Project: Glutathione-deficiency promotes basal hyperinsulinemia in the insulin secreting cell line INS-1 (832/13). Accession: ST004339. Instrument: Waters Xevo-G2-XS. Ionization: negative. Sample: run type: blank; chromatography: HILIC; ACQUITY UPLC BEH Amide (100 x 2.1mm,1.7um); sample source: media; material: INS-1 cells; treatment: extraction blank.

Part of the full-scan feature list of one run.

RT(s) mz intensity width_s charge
360 275.049 4.2e3 4 -
361 172.956 1.8e4 6 1
361 154.946 1.2e4 6 -
361 167.063 5.2e3 2 -
361 232.922 4.3e3 6 -
361 403.133 3.3e3 5 -
361 305.097 7.3e3 5 -
361 238.094 7.0e3 6 -
361 288.091 3.6e3 3 -
362 328.112 3.1e4 2 1
362 337.111 2.1e4 2 -
362 469.153 1.2e4 3 1
362 407.126 9.0e3 3 -
362 242.079 8.7e3 3 -
362 316.115 4.5e3 3 1
362 249.103 6.3e3 3 -
362 366.082 5.1e3 4 -
362 324.141 3.4e3 2 -
362 421.142 5.9e3 6 1
362 301.101 3.9e3 5 -
363 493.163 2.7e4 4 1
363 373.122 2.2e4 4 1
363 463.371 8.6e3 3 -
363 480.188 4.1e3 6 -
363 262.094 3.8e3 5 -
363 116.034 2.3e4 4 1
363 218.067 2.0e4 4 1
363 160.290 1.7e4 3 -
363 583.638 1.0e4 3 1
363 348.089 1.0e4 5 -
363 766.246 9.7e3 3 1
363 98.060 6.8e3 4 -
363 605.178 5.5e3 4 1
363 599.170 4.7e3 4 1
363 583.753 4.2e3 3 1
363 200.091 4.0e3 4 -
363 1189.384 1.3e4 3 1
363 302.085 6.5e3 4 -
363 665.198 4.0e3 4 1
364 518.201 5.5e3 5 1
364 187.108 4.0e3 4 -
365 156.011 3.7e3 51 -
365 337.112 1.4e4 5 -
365 328.112 1.3e4 4 -
365 420.141 7.4e3 8 -
365 338.062 3.5e3 7 -
365 581.211 3.3e3 4 -
365 595.232 3.2e3 8 1
366 457.154 4.2e4 5 -
366 540.184 1.7e4 8 1
366 245.038 1.2e4 8 -
366 476.186 5.7e3 4 1
366 366.086 5.6e3 3 -
368 359.125 7.0e3 4 1
369 173.092 4.9e3 5 -
369 322.112 1.2e4 6 1
369 161.045 1.4e4 3 -
369 331.113 7.3e3 10 1
369 313.112 6.3e3 10 -
370 239.078 4.2e4 3 1
370 215.033 8.0e3 3 -
370 225.061 6.5e3 3 -
370 221.013 5.8e3 2 -
370 366.106 1.0e4 3 -
370 221.016 5.6e3 3 -
370 681.244 3.9e3 2 -
370 288.120 3.5e3 3 -
370 258.108 1.4e4 2 -
370 463.132 6.6e3 2 1
370 546.203 3.5e3 3 1
371 460.155 4.8e3 3 1
371 555.200 3.3e3 3 1
371 255.202 8.3e3 1 -
371 254.199 5.1e3 2 -
371 540.183 4.6e3 4 -
371 219.066 1.7e4 3 -
371 496.167 3.6e3 7 -
372 365.086 1.6e4 5 -
372 227.115 1.0e4 3 1
372 118.042 4.8e3 3 -
373 522.192 3.6e3 7 1
373 196.994 1.7e4 12 -
373 154.946 2.6e4 12 -
373 232.925 1.5e4 7 1
373 230.040 1.2e4 9 1
373 173.957 4.7e3 12 -
374 230.037 1.2e4 9 1
374 322.069 1.1e4 5 -
374 406.151 7.1e3 3 -
374 405.143 4.5e3 9 -
374 174.954 3.7e3 12 -
374 239.040 1.7e4 5 -
374 162.029 4.6e3 12 -
374 292.890 3.9e3 7 -
375 240.127 4.6e3 3 -
375 240.130 4.6e3 2 -
375 398.121 7.0e3 11 -
375 117.018 6.1e3 3 -
376 121.031 2.0e4 3 -
376 206.048 6.3e3 3 -
376 469.160 5.6e3 6 -
376 425.122 4.9e3 13 -
376 405.135 4.3e3 3 -
376 540.192 4.3e3 5 -
376 120.028 4.0e3 3 -
376 326.092 3.4e4 3 1
376 321.054 1.6e4 2 -
376 539.167 5.3e3 2 -
376 495.145 1.5e4 2 -
376 404.126 9.9e3 2 -
376 318.080 9.0e3 3 1
376 496.158 8.8e3 3 -
377 236.076 3.7e4 3 -
377 116.034 2.7e4 3 -
377 192.089 5.8e3 3 -
377 588.229 1.1e4 3 -
377 469.186 5.7e3 3 -
378 507.215 2.7e4 3 -
378 414.139 2.3e4 3 -
378 520.217 1.2e4 3 -
378 470.190 1.1e4 3 -
378 519.213 7.1e3 3 -
378 472.207 4.3e3 3 1
378 391.124 4.1e4 3 -
378 390.120 2.2e4 3 -
378 387.119 1.8e4 3 -
378 458.190 1.5e4 3 1
378 497.210 1.5e4 3 -
378 457.187 8.1e3 3 -
378 350.140 3.4e3 3 -
378 396.148 3.4e3 3 -
378 411.164 4.4e4 3 -
378 351.143 2.2e4 2 -
378 413.377 9.3e3 2 -
378 397.147 8.0e3 3 -
378 410.161 6.5e3 3 -
379 398.151 3.4e4 3 -
379 571.239 7.4e3 3 -
379 314.095 7.4e3 4 -
379 570.234 4.2e3 3 -
379 620.245 1.4e4 2 1
379 525.155 7.4e3 4 -
379 619.242 9.1e3 2 -
379 204.087 3.8e3 3 -
380 222.098 3.9e4 3 1
380 315.082 1.8e4 2 -
380 348.092 1.6e4 3 1
380 84.044 4.0e3 3 -
380 569.184 3.6e3 4 -
380 132.065 3.5e3 3 -
380 435.124 3.2e4 2 1
380 506.160 1.4e4 3 -
380 351.067 1.2e4 3 -
380 386.117 1.1e4 4 -
380 434.140 1.0e4 4 -
380 526.166 5.3e3 4 1
380 345.092 4.2e3 3 -
380 465.133 3.5e3 3 -
380 443.140 6.9e3 4 -
380 231.023 5.1e3 4 -
380 176.055 3.8e3 7 -
380 323.096 3.6e3 4 -
381 316.115 2.2e4 4 -
381 196.072 1.5e4 4 -
381 302.061 3.9e3 3 -
381 642.250 3.6e3 2 -
382 322.070 3.6e3 3 -
382 287.094 1.1e4 2 -
382 469.158 3.8e3 3 -
382 319.148 3.6e3 3 -
382 484.166 3.6e3 2 -
382 392.093 8.5e3 2 -
382 476.154 8.3e3 5 -
382 596.196 2.7e4 2 1
382 150.058 1.3e4 2 -
382 466.175 1.0e4 2 1
382 567.195 6.0e3 11 1
382 566.181 4.6e3 2 -
382 147.028 4.5e3 2 -
383 397.134 1.5e4 3 -
383 133.052 1.4e4 2 -
383 106.068 5.8e3 2 -
383 481.166 5.7e3 2 -
383 132.048 3.3e3 2 -
383 517.176 2.9e4 3 1
383 313.116 2.6e4 2 -
383 355.123 4.2e3 3 -
383 475.167 3.7e3 8 -
383 289.103 2.0e4 2 -
383 193.071 7.2e3 3 -
383 385.134 6.1e3 3 -
384 143.081 4.3e4 3 1
384 187.320 4.0e4 2 -
384 170.046 3.8e4 3 1
384 469.166 2.4e4 2 1
384 362.024 2.0e4 2 -
384 259.093 1.6e4 2 1
384 308.442 1.5e4 2 -
384 615.238 1.2e4 2 1
384 375.102 9.6e3 4 1
